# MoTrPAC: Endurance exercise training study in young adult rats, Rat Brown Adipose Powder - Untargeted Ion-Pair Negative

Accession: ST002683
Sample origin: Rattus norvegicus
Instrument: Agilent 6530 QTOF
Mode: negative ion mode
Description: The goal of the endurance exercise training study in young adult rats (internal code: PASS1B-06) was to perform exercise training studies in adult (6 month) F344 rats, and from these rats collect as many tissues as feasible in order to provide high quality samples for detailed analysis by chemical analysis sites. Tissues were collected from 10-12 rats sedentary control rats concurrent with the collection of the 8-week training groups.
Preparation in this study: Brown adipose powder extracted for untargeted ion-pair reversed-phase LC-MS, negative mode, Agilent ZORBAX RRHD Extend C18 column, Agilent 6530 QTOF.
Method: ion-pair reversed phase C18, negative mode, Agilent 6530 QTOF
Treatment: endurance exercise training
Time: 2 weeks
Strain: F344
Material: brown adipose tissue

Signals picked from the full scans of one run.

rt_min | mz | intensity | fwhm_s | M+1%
9.91 | 540.055 | 5.2e3 | 7 | -
9.91 | 545.974 | 4.2e3 | 7 | -
9.91 | 1169.098 | 2.9e3 | 7 | 49
9.91 | 1106.167 | 2.8e3 | 3 | -
9.91 | 1151.076 | 2.3e3 | 4 | 26
9.93 | 1135.111 | 9.7e3 | 6 | 43
9.93 | 766.020 | 6.0e3 | 4 | 23
9.93 | 1089.131 | 4.2e3 | 6 | 51
9.93 | 1157.093 | 3.0e3 | 6 | 43
9.93 | 973.003 | 2.6e3 | 6 | -
9.93 | 905.964 | 2.5e3 | 6 | -
9.95 | 1021.091 | 1.0e4 | 6 | 30
9.95 | 657.057 | 7.6e3 | 7 | 18
9.95 | 441.041 | 7.5e3 | 6 | -
9.95 | 594.063 | 5.9e3 | 6 | 24
9.95 | 530.007 | 4.8e3 | 7 | 17
9.95 | 526.966 | 4.1e3 | 8 | -
9.95 | 891.007 | 3.9e3 | 5 | -
9.95 | 868.070 | 3.7e3 | 4 | -
9.95 | 969.100 | 3.0e3 | 6 | -
9.95 | 1043.073 | 2.9e3 | 6 | 37
9.95 | 773.085 | 2.5e3 | 8 | 56
9.96 | 532.982 | 1.2e4 | 8 | 23
9.96 | 918.997 | 4.9e3 | 6 | 27
9.96 | 551.903 | 2.6e3 | 6 | -
9.98 | 780.034 | 5.9e3 | 5 | 21
9.98 | 617.960 | 4.6e3 | 8 | 20
9.98 | 980.932 | 2.5e3 | 5 | 62
9.98 | 553.902 | 2.3e3 | 8 | -
10.00 | 353.005 | 5.5e3 | 5 | -
10.00 | 376.119 | 2.8e3 | 6 | -
10.00 | 802.016 | 2.7e3 | 6 | -
10.00 | 673.971 | 2.2e3 | 8 | -
10.01 | 191.020 | 6.3e3 | 8 | -
10.01 | 405.074 | 2.9e3 | 6 | -
10.01 | 640.032 | 2.6e3 | 5 | -
10.03 | 609.129 | 4.6e3 | 10 | 32
10.04 | 805.146 | 1.0e4 | 6 | 48
10.04 | 827.127 | 2.5e3 | 5 | 43
10.04 | 298.070 | 2.2e3 | 6 | -
